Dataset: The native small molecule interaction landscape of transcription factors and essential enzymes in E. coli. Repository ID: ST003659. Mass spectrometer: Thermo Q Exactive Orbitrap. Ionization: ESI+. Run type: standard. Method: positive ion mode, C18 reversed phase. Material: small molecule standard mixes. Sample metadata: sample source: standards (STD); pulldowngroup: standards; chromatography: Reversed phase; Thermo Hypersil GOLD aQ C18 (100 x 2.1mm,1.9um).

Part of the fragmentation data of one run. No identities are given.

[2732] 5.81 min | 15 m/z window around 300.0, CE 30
m/z,Intensität
51.9408,21.47
55.0551,25.95
57.0706,59.86
67.0549,31.59
69.0705,54.39
71.0862,26.29
75.0265,28.03
79.0548,19.04
81.0704,44.34
83.0861,49.17
85.1016,14.89
88.0763,15.42
93.0370,100.00
93.0704,22.55
95.0859,75.78
97.0652,15.98
97.1016,22.95
107.0855,26.12
109.1014,53.37
119.0858,18.24
121.1015,28.37
123.0805,13.92
123.1168,29.66
133.1009,15.55
135.1167,18.49
149.0234,16.96
149.1327,13.73
218.8680,62.26
219.8733,18.84
226.8938,15.76
283.0303,13.70
293.1738,14.31
295.1803,41.36
297.2620,13.78
299.0615,70.61
300.0619,26.81

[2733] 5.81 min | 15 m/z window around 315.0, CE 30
m/z,Intensität
55.0550,8.18
57.0706,23.12
58.0658,31.42
59.0319,8.95
61.0111,7.89
67.0549,8.18
69.0705,16.38
71.0861,11.65
73.0474,7.35
75.0267,22.55
77.0423,30.08
79.0215,11.68
79.0547,5.74
81.0704,15.61
83.0860,12.57
85.1016,6.35
86.0969,100.00
91.0580,38.01
93.0370,74.76
93.0702,7.44
95.0858,16.42
97.1014,8.78
105.0736,10.53
109.1014,11.53
121.1015,11.08
167.0854,21.09
203.1281,6.46
209.1171,30.57
218.8681,5.84
237.1119,30.42
255.1212,9.61
308.2003,31.20
309.2025,18.54
311.1861,6.49
313.2745,10.67
315.1613,25.98

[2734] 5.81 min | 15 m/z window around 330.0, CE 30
m/z,Intensität
75.0266,42.29
77.0424,2.30
81.0704,2.08
93.0370,100.00
94.0359,5.09
95.0162,3.17
95.0340,2.63
95.0607,26.15
95.0859,2.26
111.0474,2.12
121.0397,11.84
164.0815,4.84
323.2737,2.01
325.2917,42.11
326.2944,13.39
327.2916,2.42

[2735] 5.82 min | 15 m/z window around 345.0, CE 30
m/z,Intensität
57.0706,8.69
59.0319,15.33
61.0112,16.27
67.0549,7.50
69.0705,9.20
71.0861,8.20
73.0474,14.23
75.0267,41.11
77.0059,4.14
77.0423,50.39
79.0216,11.87
81.0704,7.65
83.0860,8.43
85.1015,4.02
91.0578,48.34
93.0370,100.00
94.0359,4.44
95.0163,5.13
95.0860,8.75
97.1015,10.82
105.0734,17.96
109.1014,4.56
111.1169,5.28
115.0326,26.83
119.0888,7.78
133.1040,5.31
141.0113,10.17
145.1041,4.75
321.2594,4.17
323.2764,9.81
329.3229,66.36
330.3254,19.60
331.3248,4.31
339.2732,4.74
341.2878,6.32
343.3388,9.16

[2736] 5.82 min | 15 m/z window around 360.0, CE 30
m/z,Intensität
55.0551,6.19
57.0706,8.87
61.0112,3.28
67.0549,7.93
69.0705,10.61
71.0862,6.59
73.0474,4.07
75.0267,21.83
81.0703,12.63
83.0860,9.47
90.9772,8.92
91.0582,14.92
93.0370,100.00
93.0702,3.36
95.0162,3.51
95.0336,3.79
95.0859,18.25
97.1012,6.99
107.0525,18.57
107.0854,4.28
109.0316,4.88
109.1013,11.93
115.0324,6.66
121.1008,4.79
123.1170,7.49
135.1164,3.27
137.1323,3.72
285.0096,3.57
321.2601,4.10
323.2757,24.10
324.2787,6.21
339.2712,6.73
345.3176,6.34
353.2663,4.90
355.0688,5.49
355.2751,11.32

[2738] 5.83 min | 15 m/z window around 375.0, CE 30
m/z,Intensität
55.0550,9.50
57.0706,30.64
67.0549,14.49
69.0705,17.79
71.0862,9.02
72.0815,7.78
73.0475,22.03
75.0267,24.68
77.0423,7.82
81.0704,24.93
83.0861,13.53
89.0601,35.96
91.0579,100.00
93.0370,84.62
93.0705,11.54
95.0163,23.96
95.0859,25.10
97.1016,9.27
107.0857,8.49
109.1015,16.31
121.1012,9.39
123.1169,10.97
133.0856,14.62
156.1377,12.21
195.1224,38.26
268.9787,9.50
285.0094,29.00
355.0696,48.95
356.0702,16.06
363.3072,23.93
364.3077,7.90
368.3358,16.35
369.3177,14.53
370.3178,8.62
371.1017,9.13
371.2993,8.70

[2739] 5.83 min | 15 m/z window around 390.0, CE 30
m/z,Intensität
55.0549,4.77
57.0707,22.95
67.0549,5.24
69.0705,27.59
71.0862,19.10
75.0267,5.08
81.0704,10.28
83.0860,7.37
89.0603,17.63
93.0369,18.09
95.0162,4.47
95.0859,11.60
97.1014,5.82
107.0522,6.00
107.0857,6.70
109.1012,10.53
111.1172,7.89
121.1013,4.27
123.1171,7.16
133.0857,7.09
135.1169,5.50
149.0233,100.00
150.0266,8.26
167.0334,20.21
167.0549,10.95
169.0343,10.45
171.0141,5.03
195.1223,25.27
197.2015,9.34
279.1584,5.12
337.1094,4.32
377.3524,6.18
383.1521,11.33
385.1491,6.49
385.3306,6.83
389.2676,4.32

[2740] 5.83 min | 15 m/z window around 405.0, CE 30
m/z,Intensität
55.0549,3.29
57.0706,5.39
58.0659,13.85
67.0547,4.02
69.0706,6.35
70.0658,24.66
71.0862,5.84
72.0814,14.10
81.0704,4.42
83.0859,3.08
84.0813,3.06
86.0967,4.79
93.0370,5.91
95.0857,4.62
98.0841,16.80
98.0968,4.17
100.0760,23.29
100.1124,58.50
101.1157,3.35
107.0857,3.40
109.1016,5.27
113.1074,3.51
123.1171,3.11
125.0960,4.20
143.1177,65.67
144.1213,5.42
149.0233,7.98
171.0135,3.81
171.1490,78.56
172.1523,6.45
239.0767,3.94
246.0130,8.24
399.3062,12.96
400.3106,4.33
404.1554,100.00
405.1587,26.22

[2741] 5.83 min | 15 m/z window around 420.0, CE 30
m/z,Intensität
55.0549,14.98
57.0707,71.53
67.0550,12.88
69.0704,29.00
71.0862,92.97
75.0267,20.09
79.0548,8.54
81.0705,23.57
83.0861,14.53
85.1017,60.35
89.0602,62.21
93.0371,57.81
95.0859,29.71
97.1016,14.34
107.0858,12.06
109.1015,34.03
111.0803,8.71
119.0856,93.46
121.0286,10.60
121.1011,12.78
123.0800,9.28
123.1168,9.88
127.1483,13.01
133.0860,28.10
135.1167,9.75
149.0232,100.00
153.0401,8.98
167.0562,10.70
169.0344,11.02
171.0136,23.41
171.1377,40.38
185.0288,21.53
239.1490,53.81
251.0469,10.58
403.3078,12.29
413.3436,13.18

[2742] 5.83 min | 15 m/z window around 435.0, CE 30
m/z,Intensität
55.0550,4.70
57.0706,14.15
67.0549,5.01
69.0706,9.49
71.0861,9.77
81.0703,7.94
83.0861,5.75
85.1018,4.51
89.0602,91.89
90.9773,7.07
91.0582,4.42
93.0371,13.87
93.0702,4.55
95.0861,11.40
97.1016,7.06
98.9847,4.48
107.0859,4.40
109.1012,12.26
119.0857,5.15
123.1169,7.70
133.0858,43.99
149.0234,4.57
151.0963,5.00
164.9664,4.40
171.0139,7.75
177.1124,4.59
184.9559,5.30
185.0293,9.61
199.0446,4.60
239.1486,100.00
240.1521,7.54
421.3528,18.19
422.3555,6.33
429.2601,12.07
429.3193,8.86
430.2654,5.96

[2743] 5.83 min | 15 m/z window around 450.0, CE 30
m/z,Intensität
55.0550,9.08
57.0706,15.53
67.0549,7.76
69.0705,15.17
71.0862,9.14
81.0702,12.62
83.0859,9.20
89.0601,10.17
91.0578,23.54
93.0371,29.30
93.0703,8.18
95.0858,18.19
97.0650,7.79
98.0603,14.31
109.1014,12.94
119.0853,7.80
121.1015,11.72
123.1169,9.38
149.0230,18.69
154.0498,16.72
165.0913,17.50
167.0548,10.96
171.0138,8.23
184.9555,8.17
185.0300,9.76
267.0655,7.67
321.0751,9.43
339.0878,8.35
359.0284,9.58
428.1334,100.00
429.1366,37.82
437.3136,9.86
443.3344,67.77
444.3366,22.72
445.1617,74.27
446.1644,23.29

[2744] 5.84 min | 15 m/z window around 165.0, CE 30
m/z,Intensität
51.9407,32.71
56.9429,33.30
57.0706,16.87
67.9355,20.91
72.0450,24.89
72.9377,55.13
79.0547,17.58
81.0704,33.40
83.0860,18.76
89.0714,33.57
90.9481,87.70
93.0370,19.84
93.0702,16.99
95.0495,23.13
95.0857,20.12
96.9379,21.92
102.9483,18.79
104.9635,100.00
107.0857,37.50
108.9584,29.32
109.0649,48.41
109.1012,16.52
114.9482,19.47
119.9511,26.03
121.1012,16.71
122.9739,94.48
123.0804,38.87
132.9585,77.93
136.9530,21.25
146.9742,16.11
149.0232,35.23
150.9688,43.80
153.0909,16.81
158.1537,25.39
163.0388,65.58
163.1116,33.81

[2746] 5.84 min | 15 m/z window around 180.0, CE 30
m/z,Intensität
51.9407,57.91
61.0114,44.80
67.9355,41.89
69.0705,30.91
73.0291,32.40
79.0218,41.77
81.0704,49.22
83.9302,35.77
90.9482,34.77
93.0703,35.33
95.0858,65.09
102.9484,49.68
105.0337,60.60
107.0857,47.71
109.0649,30.71
109.1012,33.79
116.9666,31.01
119.9510,71.68
121.1011,41.04
123.0805,70.51
123.1169,28.98
132.9586,97.22
134.9561,56.15
137.0959,36.28
149.0232,73.78
150.9510,100.00
152.9666,55.08
159.0130,91.21
163.1477,32.32
163.9769,73.05
168.9615,43.77
173.0783,42.77
177.9562,54.39
178.1072,29.86
179.1059,32.32
180.1013,32.13

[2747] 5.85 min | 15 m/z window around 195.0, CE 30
m/z,Intensität
55.0550,21.26
57.0706,40.89
67.0549,23.38
69.0705,65.72
71.0498,17.87
74.0970,72.07
81.0704,53.42
83.0861,35.86
89.0602,100.00
90.9484,18.30
93.0370,21.19
93.0703,31.76
95.0496,28.76
95.0860,57.91
100.0761,23.46
105.0702,25.24
107.0859,30.37
109.1014,37.04
111.1170,38.11
119.0858,25.93
121.1012,29.64
123.0806,27.34
132.9585,24.13
133.0860,19.20
133.1010,22.02
135.0437,44.14
135.1165,25.39
137.0960,18.10
139.1117,42.58
167.0703,27.78
187.0081,24.56
191.1428,29.10
191.1801,20.42
194.1174,65.33
195.1005,19.03
195.1740,31.62

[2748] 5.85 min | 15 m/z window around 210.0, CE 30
m/z,Intensität
51.9408,18.27
53.0394,18.23
55.0549,20.46
57.0707,51.27
67.0550,25.78
69.0706,32.23
81.0704,39.79
83.0860,23.06
91.0546,18.48
93.0702,22.45
95.0496,47.41
95.0859,50.10
97.0650,18.70
107.0858,28.54
109.1015,32.35
111.0807,17.57
119.0859,23.01
121.1012,24.39
123.0805,18.02
133.1009,20.76
135.1165,21.86
141.0002,74.37
149.0232,75.44
158.0268,43.55
160.9168,23.19
163.9771,26.51
171.0137,22.12
177.9565,24.79
186.9684,32.91
191.1427,17.57
191.9723,20.31
192.9617,22.75
201.0245,30.47
202.9635,100.00
209.1159,22.13
209.1535,35.91

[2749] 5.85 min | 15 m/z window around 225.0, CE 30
m/z,Intensität
53.0393,14.06
55.0550,11.39
57.0706,28.81
58.0658,17.14
62.0608,8.70
67.0549,12.22
69.0705,16.80
71.0497,8.40
71.0863,10.18
79.0547,13.37
81.0705,21.13
83.0860,11.90
84.9603,10.73
90.9770,36.72
91.0541,15.44
93.0370,9.26
93.0703,40.31
95.0495,29.13
95.0859,24.56
97.0652,10.31
107.0857,12.01
109.1015,15.37
121.0646,15.22
121.1012,17.03
123.0804,12.21
141.0004,23.65
165.0545,25.22
192.9619,18.80
215.0404,13.37
219.0468,18.64
219.1745,12.72
222.1118,16.11
223.0764,90.97
224.0797,16.03
224.1278,59.91
225.0427,100.00

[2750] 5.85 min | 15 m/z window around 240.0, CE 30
m/z,Intensität
51.9407,13.96
55.0550,16.61
57.0706,51.17
58.0659,57.96
67.0549,20.64
69.0706,32.64
71.0861,13.94
72.9379,16.47
81.0704,47.66
83.0861,25.59
89.0602,35.47
93.0370,16.85
93.0702,19.19
95.0859,34.86
97.0653,12.21
97.1014,14.92
107.0857,20.47
109.1014,26.12
121.1013,30.49
123.1168,22.38
133.0860,13.00
135.0804,14.34
135.1166,14.84
208.8827,29.64
209.1168,14.05
215.9014,12.28
218.8684,24.11
220.8847,13.27
223.0632,12.85
224.8979,13.38
226.8934,100.00
235.1690,37.21
236.8779,17.87
237.0789,51.32
237.1473,19.68
237.2207,15.86

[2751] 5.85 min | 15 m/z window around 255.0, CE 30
m/z,Intensität
51.9407,56.35
55.0550,34.25
57.0706,100.00
67.0549,48.22
69.0705,64.26
71.0498,19.29
71.0862,44.87
81.0704,71.44
83.0860,41.06
85.1015,18.76
90.9479,27.98
91.0548,17.87
93.0372,33.86
93.0702,26.20
95.0859,71.78
97.0651,27.10
97.1017,26.05
98.9846,44.70
107.0856,35.11
109.1014,57.67
119.0856,25.07
121.1015,31.69
123.0808,18.36
123.1171,34.33
135.1169,19.52
149.0232,48.22
149.1327,19.78
209.1169,49.07
209.8912,29.08
218.8679,64.31
219.8735,19.70
220.8826,18.85
237.1119,25.15
249.1845,63.92
251.0483,22.29
251.1277,27.71

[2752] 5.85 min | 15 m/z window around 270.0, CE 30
m/z,Intensität
51.9407,42.33
55.0550,29.66
57.0706,100.00
67.0549,34.86
69.0705,57.62
70.0658,19.19
71.0862,53.42
79.0547,14.51
81.0704,60.74
83.0860,51.27
85.1016,35.64
88.0761,47.31
91.0547,13.96
93.0370,22.14
93.0705,22.75
95.0859,85.50
97.0650,18.01
97.1014,33.08
106.0865,23.99
107.0855,25.51
109.1014,53.27
111.1169,16.32
121.1013,23.11
123.0805,13.00
123.1167,33.06
135.1165,20.81
139.1116,16.09
149.1328,19.45
218.8681,92.19
219.8730,24.22
220.8847,21.70
236.8779,23.85
265.1790,13.81
265.2524,15.54
267.2685,15.66
270.2793,34.47

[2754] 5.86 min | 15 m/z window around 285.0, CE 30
m/z,Intensität
55.0550,27.51
57.0706,57.96
67.0549,28.59
69.0705,45.80
71.0498,16.05
71.0861,28.08
81.0704,51.32
83.0861,37.84
85.1017,14.50
89.0602,33.98
93.0370,26.64
93.0703,19.67
95.0859,61.04
97.0650,16.30
97.1015,23.93
107.0856,15.78
109.1014,42.33
121.1013,23.19
123.1171,19.73
133.0858,14.38
135.1166,20.80
149.0233,46.04
149.1320,13.73
208.8835,14.93
218.8682,42.70
220.8844,20.20
226.8935,14.95
236.8775,13.44
239.0700,100.00
240.0744,17.11
280.2634,17.82
281.1170,34.23
283.2622,62.35
284.2661,13.09
284.2948,15.09
285.1595,19.07

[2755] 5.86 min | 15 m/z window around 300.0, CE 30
m/z,Intensität
51.9407,20.97
55.0550,24.35
57.0706,71.24
67.0549,26.25
69.0705,39.23
71.0862,24.27
75.0266,20.41
79.0547,15.72
81.0704,46.46
83.0860,40.62
85.1016,18.55
93.0370,100.00
93.0702,19.32
95.0859,50.63
97.0651,14.05
97.1015,15.99
107.0857,13.56
109.1014,49.07
121.1012,21.53
123.1169,21.89
133.1012,15.83
135.1168,13.84
147.1171,12.73
149.0231,15.09
218.8684,54.39
219.1743,13.01
219.8739,14.44
226.8941,17.11
236.8782,17.94
254.8876,12.68
276.8740,15.97
279.2321,14.12
295.1805,41.80
297.2612,14.31
299.0612,59.38
300.0627,14.78

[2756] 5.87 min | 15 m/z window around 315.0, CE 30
m/z,Intensität
55.0550,9.43
57.0706,27.86
58.0659,37.43
59.0319,11.04
61.0112,13.34
67.0548,8.53
69.0705,21.41
71.0861,14.23
73.0474,9.21
75.0266,29.13
77.0423,47.19
79.0215,12.73
81.0704,21.59
83.0860,17.13
85.1016,8.78
86.0969,100.00
91.0580,47.00
93.0370,92.77
93.0701,8.39
95.0859,20.94
97.1015,13.93
105.0735,13.82
109.1015,14.87
121.1012,11.98
123.1169,7.39
139.1115,7.71
167.0858,24.93
203.1276,10.50
209.1171,32.10
237.1116,34.38
255.1220,9.74
308.2004,35.16
309.2035,20.76
311.1849,8.84
313.2745,13.15
315.1611,29.05

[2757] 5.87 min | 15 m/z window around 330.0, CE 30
m/z,Intensität
69.0706,2.55
75.0266,41.77
76.0262,2.21
81.0705,2.33
93.0370,100.00
94.0357,3.56
95.0161,2.38
95.0339,3.81
95.0607,22.17
121.0397,9.88
164.0818,3.08
325.2916,42.58
326.2947,12.02
327.2975,3.17

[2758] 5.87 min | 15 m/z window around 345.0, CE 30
m/z,Intensität
55.0550,4.98
57.0706,8.27
59.0319,19.76
61.0111,18.63
62.9904,3.56
67.0549,8.16
69.0705,9.85
71.0862,7.55
73.0474,14.77
75.0267,44.78
77.0058,4.54
77.0422,50.34
79.0215,11.35
81.0704,7.12
83.0861,9.27
91.0578,48.07
93.0370,100.00
94.0365,3.51
95.0162,4.82
95.0858,7.52
97.1015,8.51
105.0733,15.14
109.1013,5.45
111.1170,3.70
115.0326,23.94
119.0886,5.59
133.1041,4.54
141.0116,7.71
145.1041,3.99
323.2765,10.17
329.3229,69.48
330.3257,19.57
331.3259,3.92
339.2711,3.72
341.2854,7.95
343.3389,9.36

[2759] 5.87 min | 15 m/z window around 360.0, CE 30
m/z,Intensität
55.0550,8.79
57.0706,12.06
67.0549,8.09
69.0705,13.21
71.0861,5.87
75.0267,24.74
81.0704,15.21
83.0859,10.45
90.9770,10.62
91.0583,8.50
93.0371,100.00
93.0703,4.57
94.0363,4.41
95.0163,5.37
95.0338,4.63
95.0858,18.02
97.1016,7.41
107.0525,24.56
107.0857,5.01
109.0316,4.68
109.1014,11.63
115.0326,10.41
121.1012,5.30
123.0804,3.53
123.1167,6.03
137.1325,3.63
321.2602,3.96
323.2762,28.25
324.2790,8.44
325.2915,3.77
339.2694,7.02
345.3187,4.38
353.2671,4.02
355.2776,20.18
356.2880,4.63
357.2816,4.24

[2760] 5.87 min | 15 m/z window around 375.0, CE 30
m/z,Intensität
55.0550,11.49
57.0706,33.54
67.0549,14.56
69.0706,21.81
71.0861,14.33
73.0473,16.22
75.0267,33.94
77.0059,8.16
77.0422,11.15
81.0703,25.93
83.0860,15.86
89.0602,44.68
91.0579,68.21
93.0370,100.00
93.0702,8.84
95.0162,20.59
95.0859,26.49
97.1014,9.06
107.0857,12.62
109.1013,27.88
119.0860,8.36
121.1013,11.76
123.1169,10.26
133.0859,21.20
135.1166,9.31
156.1379,15.91
195.1226,52.93
285.0096,19.34
355.0701,28.17
356.0720,9.20
363.3073,30.47
364.3086,9.86
368.3335,19.49
369.3176,13.50
371.2967,10.47
372.3004,8.26

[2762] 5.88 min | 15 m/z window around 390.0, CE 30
m/z,Intensität
55.0550,11.28
57.0706,26.37
67.0548,11.78
69.0706,34.64
71.0862,22.79
75.0266,9.69
81.0704,19.59
83.0859,16.59
89.0602,38.75
93.0369,26.27
95.0162,6.52
95.0858,21.45
97.1015,8.80
107.0524,9.03
107.0858,8.98
109.0317,9.63
109.1013,21.88
111.1168,8.48
119.0856,5.99
121.1013,8.06
123.1166,8.04
130.0499,6.13
133.0856,17.85
149.0232,100.00
150.0268,9.52
167.0336,20.20
167.0553,25.98
169.0347,17.30
195.1224,57.76
196.1257,7.01
197.2009,22.40
198.1849,8.04
383.1525,11.47
383.3327,9.05
385.1505,11.48
385.3300,9.79

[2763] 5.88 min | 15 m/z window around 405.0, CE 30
m/z,Intensität
55.0550,2.98
57.0706,7.98
58.0659,12.88
69.0705,4.87
70.0658,23.62
71.0861,5.94
72.0814,15.64
81.0704,6.20
83.0860,3.46
86.0969,4.13
93.0370,7.18
95.0857,6.34
97.1013,3.55
98.0842,17.99
98.0966,3.85
100.0760,28.27
100.1123,67.48
101.1156,4.09
107.0855,4.35
109.1014,7.78
113.1072,3.89
123.1169,3.59
125.0960,8.91
143.1177,77.49
144.1213,6.06
149.0229,14.81
169.0347,4.24
171.0132,3.63
171.1490,82.81
172.1525,8.88
239.0750,3.45
246.0134,6.99
399.3070,21.48
400.3106,5.49
404.1551,100.00
405.1580,31.35

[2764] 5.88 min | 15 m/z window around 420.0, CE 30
m/z,Intensität
55.0550,16.49
57.0706,85.94
67.0548,14.25
69.0704,33.64
71.0862,100.00
75.0266,23.40
81.0704,27.17
83.0860,23.36
85.1016,58.59
87.0446,10.13
89.0601,72.95
93.0370,62.01
93.0702,13.24
95.0859,33.40
97.0653,11.44
97.1016,10.96
107.0526,13.18
107.0860,11.13
109.1015,24.24
111.1169,10.88
119.0856,82.18
121.1008,11.61
123.1168,15.50
127.1481,17.52
133.0858,35.96
149.0233,94.87
151.0248,11.24
155.0191,10.00
167.0556,13.75
169.0345,10.27
171.0142,30.93
171.1375,25.51
185.0291,24.65
239.1486,75.20
413.3434,11.79
420.1500,11.10

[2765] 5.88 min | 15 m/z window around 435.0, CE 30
m/z,Intensität
55.0550,3.84
57.0706,11.30
67.0550,4.08
69.0705,12.57
71.0862,7.77
81.0703,5.33
83.0861,4.84
89.0601,98.93
90.0634,4.60
90.9769,4.04
93.0369,9.44
93.0703,3.87
95.0859,11.23
97.1016,4.57
98.9846,4.54
107.0708,4.14
107.0856,3.51
109.1012,12.87
121.1014,3.93
123.1169,7.27
133.0858,46.61
134.0891,3.98
149.0231,3.88
167.0549,3.80
169.0342,4.61
171.0137,7.42
177.1120,6.10
185.0295,7.67
226.9529,3.92
239.1485,100.00
240.1516,12.50
421.3532,23.27
422.3559,4.10
429.2617,9.49
429.3206,4.84
435.3265,3.51
